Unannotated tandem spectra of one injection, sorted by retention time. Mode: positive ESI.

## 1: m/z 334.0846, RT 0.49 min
<mz>288.053 270.042 293.058 311.069 158.974 289.055 271.044 294.062 252.031 176.984 334.085 165.055 211.060 312.071 224.037</mz>
<rel_int>1.00 0.88 0.83 0.19 0.13 0.07 0.07 0.07 0.06 0.06 0.05 0.04 0.03 0.03 0.02</rel_int>

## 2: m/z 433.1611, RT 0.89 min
<mz>188.071 211.060 165.055 146.060 205.097 272.081 290.092 433.167 204.060 273.221 273.036 288.052 280.795 254.071 212.063 144.081 147.063 393.298 83.086 62.982 194.842 198.875</mz>
<rel_int>1.00 0.70 0.31 0.23 0.18 0.17 0.04 0.04 0.03 0.03 0.03 0.03 0.03 0.03 0.03 0.03 0.03 0.02 0.02 0.02 0.02 0.02</rel_int>

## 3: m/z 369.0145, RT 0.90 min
<mz>148.052 265.987 209.998 282.988 55.935 237.992 165.055 286.002 229.156 120.057 211.061 283.998 328.012 346.022 90.948 81.070 57.071 140.069 71.086 309.978 95.085 284.024</mz>
<rel_int>1.00 0.33 0.17 0.13 0.12 0.11 0.10 0.09 0.09 0.08 0.07 0.07 0.04 0.04 0.04 0.03 0.03 0.03 0.03 0.03 0.02 0.02</rel_int>

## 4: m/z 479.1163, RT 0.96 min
<mz>251.053 165.055 211.060 288.053 252.056 270.043 148.052 152.057 462.085 212.972 189.053 193.050 230.983 121.065 272.081 418.093 374.067</mz>
<rel_int>1.00 0.31 0.14 0.06 0.06 0.06 0.04 0.04 0.04 0.03 0.03 0.03 0.03 0.02 0.02 0.02 0.02</rel_int>

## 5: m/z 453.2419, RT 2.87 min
<mz>195.099 165.088 151.073 227.125 220.065 435.197 198.113 238.075 197.115 196.103 326.075 282.065 136.062 163.073 264.055 166.093 239.125 271.152</mz>
<rel_int>1.00 0.69 0.68 0.30 0.19 0.08 0.07 0.06 0.06 0.04 0.04 0.04 0.03 0.03 0.03 0.03 0.02 0.02</rel_int>

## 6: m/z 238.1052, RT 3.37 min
<mz>193.076 198.112 238.105 192.074 191.070 194.078 163.073 219.092 173.096 221.081 197.081 153.091 177.089 219.065 164.107 193.048 181.086 191.107 99.044 125.023 142.050 135.080</mz>
<rel_int>1.00 0.58 0.36 0.25 0.20 0.13 0.10 0.10 0.08 0.07 0.06 0.06 0.06 0.05 0.04 0.04 0.03 0.03 0.03 0.03 0.02 0.02</rel_int>

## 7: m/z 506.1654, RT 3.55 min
<mz>184.097 295.165 267.170 185.100 139.075 168.102 167.070 296.168 261.076 268.174 125.060 273.076 151.073 323.160 305.065 84.081 219.065 341.171</mz>
<rel_int>1.00 0.21 0.19 0.07 0.07 0.05 0.05 0.05 0.05 0.04 0.04 0.04 0.04 0.03 0.03 0.03 0.02 0.02</rel_int>

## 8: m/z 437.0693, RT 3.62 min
<mz>299.070 437.069 300.073 317.080 419.203 316.073 134.096</mz>
<rel_int>1.00 0.46 0.13 0.08 0.07 0.07 0.03</rel_int>

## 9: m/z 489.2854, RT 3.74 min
<mz>97.065 214.098 111.081 489.284 471.208 213.087 279.138 448.130 471.273 392.068 95.085 281.154 435.259 189.091 374.033 346.172 425.043 116.071 225.128 159.092 109.065 83.085</mz>
<rel_int>1.00 0.88 0.83 0.80 0.80 0.75 0.75 0.72 0.72 0.71 0.70 0.66 0.65 0.65 0.64 0.63 0.60 0.60 0.59 0.58 0.58 0.58</rel_int>

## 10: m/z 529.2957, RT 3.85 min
<mz>207.099 177.088 195.099 165.088 283.151 239.125 163.073 223.130 253.141 151.073 208.102 269.136 183.099 301.162 225.109 433.216 209.115 271.152 153.088 178.092 227.125 237.110</mz>
<rel_int>1.00 0.91 0.84 0.64 0.51 0.46 0.44 0.17 0.16 0.16 0.16 0.14 0.14 0.14 0.13 0.11 0.11 0.11 0.10 0.10 0.09 0.08</rel_int>

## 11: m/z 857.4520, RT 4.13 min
<mz>425.216 455.226 349.184 456.229 426.219 331.174 313.163 452.218 350.188</mz>
<rel_int>1.00 0.96 0.21 0.15 0.14 0.08 0.06 0.03 0.02</rel_int>

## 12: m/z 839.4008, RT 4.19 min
<mz>455.226 349.184 456.229 331.174 313.164 407.163 375.142 406.193 350.187 419.174</mz>
<rel_int>1.00 0.20 0.18 0.08 0.05 0.04 0.04 0.03 0.02 0.02</rel_int>

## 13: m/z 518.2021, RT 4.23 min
<mz>243.065 198.113 261.076 244.069 303.086 217.086 235.097 215.070</mz>
<rel_int>1.00 0.22 0.13 0.07 0.06 0.05 0.03 0.02</rel_int>

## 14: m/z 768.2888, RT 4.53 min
<mz>571.186 391.071 431.139 374.081 307.014 356.070 392.071 572.189 437.216 438.219 335.009 439.229 448.129 432.097 363.076 387.213 207.099 195.099 352.152 353.154 310.065 409.082</mz>
<rel_int>1.00 0.71 0.37 0.27 0.26 0.26 0.25 0.21 0.20 0.20 0.16 0.11 0.11 0.08 0.07 0.07 0.06 0.06 0.05 0.05 0.05 0.05</rel_int>

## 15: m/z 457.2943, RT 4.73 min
<mz>69.070 107.086 111.080 81.070 121.101 95.086 71.049 97.065 439.285 111.117 99.080 279.138 265.159 237.128 123.117 83.086 263.143 137.133 281.154 173.096 421.275 109.101</mz>
<rel_int>1.00 0.93 0.89 0.88 0.87 0.86 0.85 0.82 0.80 0.80 0.78 0.78 0.76 0.76 0.70 0.69 0.67 0.65 0.63 0.62 0.61 0.60</rel_int>

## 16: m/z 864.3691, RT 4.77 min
<mz>448.129 392.066 449.132 393.069 336.004 667.265 345.016 374.056 450.133 668.268 350.053 394.070 391.060</mz>
<rel_int>1.00 1.00 0.23 0.18 0.14 0.09 0.05 0.04 0.03 0.02 0.02 0.02 0.02</rel_int>

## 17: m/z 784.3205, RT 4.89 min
<mz>448.129 392.066 449.132 336.004 393.069 277.180 345.016 374.056</mz>
<rel_int>1.00 0.86 0.14 0.12 0.10 0.09 0.05 0.03</rel_int>

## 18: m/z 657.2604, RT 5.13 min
<mz>391.071 307.014 335.009 639.248 392.071 657.261 363.076 432.098 448.129 554.182 552.205 597.238 640.252 409.082 308.017 334.074 336.009 374.105 579.227 362.068 442.143 334.036</mz>
<rel_int>1.00 0.70 0.38 0.38 0.30 0.22 0.18 0.16 0.15 0.12 0.12 0.10 0.08 0.08 0.07 0.05 0.05 0.05 0.04 0.04 0.03 0.03</rel_int>

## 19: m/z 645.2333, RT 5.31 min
<mz>448.129 392.066 336.004 449.132 393.069 345.016 374.056 350.055 334.996</mz>
<rel_int>1.00 0.95 0.15 0.13 0.10 0.06 0.04 0.03 0.03</rel_int>

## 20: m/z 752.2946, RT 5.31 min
<mz>555.191 554.184 392.066 556.194 448.129 526.189 540.168 336.004 449.132</mz>
<rel_int>1.00 0.20 0.18 0.17 0.16 0.04 0.03 0.03 0.02</rel_int>

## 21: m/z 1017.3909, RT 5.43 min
<mz>448.129 392.066 449.132 336.004 551.197 393.069 345.016 446.133 489.156 374.056 391.060</mz>
<rel_int>1.00 0.70 0.10 0.07 0.06 0.06 0.03 0.03 0.02 0.02 0.02</rel_int>

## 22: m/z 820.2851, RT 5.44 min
<mz>448.129 392.066 449.132 336.004 393.069 551.197 446.133 390.071 345.016 374.056 552.196 391.062 334.995 350.055 419.090</mz>
<rel_int>1.00 0.96 0.15 0.14 0.11 0.11 0.07 0.07 0.06 0.04 0.03 0.03 0.02 0.02 0.02</rel_int>

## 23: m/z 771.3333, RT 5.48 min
<mz>397.161 379.151 323.162 398.165 380.155 324.165</mz>
<rel_int>1.00 0.49 0.20 0.15 0.07 0.02</rel_int>

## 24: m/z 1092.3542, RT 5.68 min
<mz>448.128 392.066 336.004 449.131 393.069 345.016 374.056 350.055 334.995 278.982 419.089</mz>
<rel_int>1.00 0.97 0.17 0.11 0.09 0.07 0.05 0.03 0.02 0.02 0.02</rel_int>

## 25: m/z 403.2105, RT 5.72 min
<mz>123.044 403.209 385.200 297.185 357.206 325.180 95.085 201.091 343.190 279.174 269.190 145.101 173.132 81.070 201.127 376.211 119.086 203.143 147.117 307.169 95.049 121.101</mz>
<rel_int>1.00 0.71 0.69 0.59 0.50 0.43 0.42 0.32 0.27 0.27 0.24 0.23 0.22 0.21 0.20 0.19 0.19 0.19 0.19 0.18 0.18 0.18</rel_int>

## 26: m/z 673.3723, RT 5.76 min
<mz>207.099 177.088 283.151 301.162 253.141 208.102 284.154 178.092 329.193 377.214 359.203 269.135</mz>
<rel_int>1.00 0.98 0.57 0.09 0.05 0.05 0.04 0.04 0.03 0.03 0.03 0.02</rel_int>

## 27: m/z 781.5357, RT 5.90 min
<mz>318.300 60.045 300.290 319.303 282.279 184.073 301.293 283.283 270.279 264.269</mz>
<rel_int>1.00 0.50 0.18 0.16 0.16 0.08 0.03 0.02 0.02 0.02</rel_int>

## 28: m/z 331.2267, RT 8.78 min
<mz>109.101 313.216 331.229 135.117 123.044 141.055 95.049 295.205 191.179 182.045 189.164 121.101 304.190 107.086 81.070 95.086 149.133 93.070 69.070 163.148 231.138 67.054</mz>
<rel_int>1.00 0.65 0.59 0.55 0.43 0.43 0.42 0.41 0.39 0.38 0.35 0.34 0.32 0.32 0.30 0.29 0.26 0.23 0.19 0.18 0.18 0.18</rel_int>

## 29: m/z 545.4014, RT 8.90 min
<mz>177.088 207.099 283.151 253.141 329.193 149.074 437.323 415.335 185.081 338.305 183.065 178.093 193.120 527.389 169.043 208.102 223.130</mz>
<rel_int>1.00 0.56 0.19 0.13 0.08 0.06 0.06 0.06 0.04 0.04 0.03 0.03 0.03 0.03 0.02 0.02 0.02</rel_int>

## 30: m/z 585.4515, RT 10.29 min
<mz>123.044 81.070 95.086 109.101 585.447 349.237 121.101 107.086 191.180 135.117 331.227 313.216 567.440 445.404 306.279 203.107 295.206 149.133 221.117 93.070 119.086 185.096</mz>
<rel_int>1.00 0.87 0.81 0.73 0.71 0.69 0.60 0.54 0.54 0.49 0.48 0.46 0.31 0.31 0.30 0.29 0.29 0.28 0.28 0.28 0.26 0.24</rel_int>

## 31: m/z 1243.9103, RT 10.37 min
<mz>633.448 493.401 634.451 494.404 163.037</mz>
<rel_int>1.00 0.34 0.17 0.05 0.03</rel_int>

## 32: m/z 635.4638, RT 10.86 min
<mz>635.464 495.417 163.036 496.421</mz>
<rel_int>1.00 0.32 0.08 0.06</rel_int>

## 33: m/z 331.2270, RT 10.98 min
<mz>109.101 313.217 95.049 123.044 135.117 141.055 191.180 182.045 121.101 95.086 81.070 107.086 295.204 189.164 304.190 93.070 69.070 149.133 67.054 249.149 123.117 221.117</mz>
<rel_int>1.00 0.59 0.55 0.51 0.46 0.46 0.45 0.42 0.41 0.40 0.36 0.31 0.30 0.29 0.25 0.23 0.22 0.20 0.19 0.18 0.18 0.17</rel_int>

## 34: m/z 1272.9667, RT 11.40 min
<mz>610.516 685.433 611.518 686.438</mz>
<rel_int>1.00 0.22 0.22 0.05</rel_int>

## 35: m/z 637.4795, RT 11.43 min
<mz>637.479 497.433 163.036 498.436</mz>
<rel_int>1.00 0.34 0.09 0.06</rel_int>

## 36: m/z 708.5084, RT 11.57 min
<mz>495.266 439.203 551.329 496.270 663.453 607.391 383.140 552.332 440.207 608.393 664.457 57.070 327.079 497.273 384.144 184.074 441.209 60.045 665.455 553.333 609.393</mz>
<rel_int>1.00 0.54 0.45 0.35 0.34 0.33 0.26 0.18 0.18 0.15 0.14 0.09 0.05 0.05 0.05 0.04 0.04 0.03 0.03 0.03 0.03</rel_int>

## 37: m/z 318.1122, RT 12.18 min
<mz>272.081 295.096 290.091 254.070 318.112 277.086 273.084 60.045 236.058 296.099 313.107 229.074 211.064</mz>
<rel_int>1.00 0.40 0.27 0.13 0.12 0.09 0.07 0.05 0.05 0.04 0.04 0.02 0.02</rel_int>

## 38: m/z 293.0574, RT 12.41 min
<mz>257.081 275.091 229.086 288.053 270.042 293.058 258.084 239.070 201.091 213.091 231.102 211.075 158.974 69.034 203.107 197.060 247.097 243.066 215.070 276.095 198.068 176.984</mz>
<rel_int>1.00 0.32 0.24 0.15 0.13 0.10 0.08 0.07 0.07 0.06 0.05 0.04 0.04 0.03 0.03 0.03 0.03 0.03 0.03 0.02 0.02 0.02</rel_int>

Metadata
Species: Alternaria
Mass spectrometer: Q Exactive
Sample: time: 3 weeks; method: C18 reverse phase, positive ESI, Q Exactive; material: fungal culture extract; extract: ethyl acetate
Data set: Chemical and Genetic Fungal Diversity
Repository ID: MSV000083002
